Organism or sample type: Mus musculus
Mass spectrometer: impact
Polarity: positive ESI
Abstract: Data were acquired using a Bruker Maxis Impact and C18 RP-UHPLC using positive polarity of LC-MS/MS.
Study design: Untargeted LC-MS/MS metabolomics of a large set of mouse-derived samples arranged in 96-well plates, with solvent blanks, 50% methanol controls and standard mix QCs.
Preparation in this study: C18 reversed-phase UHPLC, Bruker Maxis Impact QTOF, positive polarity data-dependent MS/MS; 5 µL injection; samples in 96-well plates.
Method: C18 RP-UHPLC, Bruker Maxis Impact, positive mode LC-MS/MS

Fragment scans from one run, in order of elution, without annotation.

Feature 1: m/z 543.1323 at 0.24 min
163.976[5]; 201.932[33]; 363.986[16]; 365.105[100]; 366.109[14]; 541.174[8]; 543.133[80]

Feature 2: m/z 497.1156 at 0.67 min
130.048[12]; 136.060[100]; 137.062[6]; 159.059[7]; 177.032[15]; 231.043[7]; 261.128[7]; 293.097[9]; 348.070[16]; 437.150[15]

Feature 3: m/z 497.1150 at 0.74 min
130.049[8]; 136.060[100]; 137.062[7]; 177.031[14]; 231.042[6]; 261.125[7]; 293.098[9]; 348.071[14]; 428.034[8]; 437.154[17]

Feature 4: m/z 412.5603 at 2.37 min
136.060[100]; 136.930[6]; 154.940[12]; 335.053[5]; 359.066[10]; 397.023[24]

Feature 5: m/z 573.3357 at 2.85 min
115.087[6]; 185.089[8]; 211.117[31]; 233.147[4]; 313.196[4]; 324.165[5]; 341.194[13]; 472.243[6]; 571.307[5]; 573.336[100]

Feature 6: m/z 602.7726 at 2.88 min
84.081[10]; 110.070[28]; 129.101[100]; 136.073[12]; 225.095[15]; 270.119[29]; 353.179[14]; 357.152[16]; 371.195[20]; 602.777[20]

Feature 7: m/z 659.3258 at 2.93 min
129.102[7]; 133.060[6]; 136.072[11]; 213.085[14]; 230.112[100]; 231.116[11]; 259.105[7]; 388.145[11]; 398.202[8]; 459.179[16]

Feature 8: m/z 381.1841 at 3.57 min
103.053[18]; 110.070[44]; 120.079[100]; 121.082[15]; 162.099[10]; 166.059[14]; 207.122[14]; 212.115[8]; 235.118[42]; 257.140[12]

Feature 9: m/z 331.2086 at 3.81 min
105.031[4]; 109.098[11]; 149.011[4]; 149.059[5]; 329.192[12]; 331.207[100]

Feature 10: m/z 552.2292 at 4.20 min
534.217[10]; 535.221[4]; 552.230[100]

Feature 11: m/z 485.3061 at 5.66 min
301.143[3]; 483.292[16]; 485.307[100]

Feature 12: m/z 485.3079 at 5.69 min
482.282[5]; 483.292[12]; 485.308[100]

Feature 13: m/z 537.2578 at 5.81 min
107.085[9]; 119.084[84]; 120.088[12]; 123.053[100]; 124.056[6]; 129.051[4]; 135.078[46]; 136.082[5]; 281.136[4]; 415.211[7]

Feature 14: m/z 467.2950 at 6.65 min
327.189[5]; 465.282[6]; 467.297[100]

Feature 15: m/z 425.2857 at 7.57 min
337.204[4]; 339.218[6]; 355.217[8]; 357.231[6]; 365.190[4]; 425.286[100]

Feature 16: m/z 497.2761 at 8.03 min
89.060[35]; 133.086[56]; 283.179[26]; 343.195[57]; 495.321[26]; 497.280[100]

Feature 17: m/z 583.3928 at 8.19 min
447.288[5]; 505.335[4]; 558.018[4]; 581.373[6]; 583.391[100]

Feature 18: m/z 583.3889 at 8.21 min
389.243[4]; 505.330[4]; 563.387[4]; 583.391[100]

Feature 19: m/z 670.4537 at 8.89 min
283.261[5]; 670.455[100]

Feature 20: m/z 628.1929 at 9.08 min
223.061[75]; 224.062[17]; 225.042[28]; 285.008[46]; 299.060[51]; 300.062[19]; 355.069[100]; 356.070[37]; 359.027[30]; 371.101[22]

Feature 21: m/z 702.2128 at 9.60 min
223.063[68]; 224.062[20]; 225.039[18]; 285.010[30]; 299.061[63]; 355.069[100]; 356.069[39]; 359.028[51]; 371.099[23]; 429.089[27]
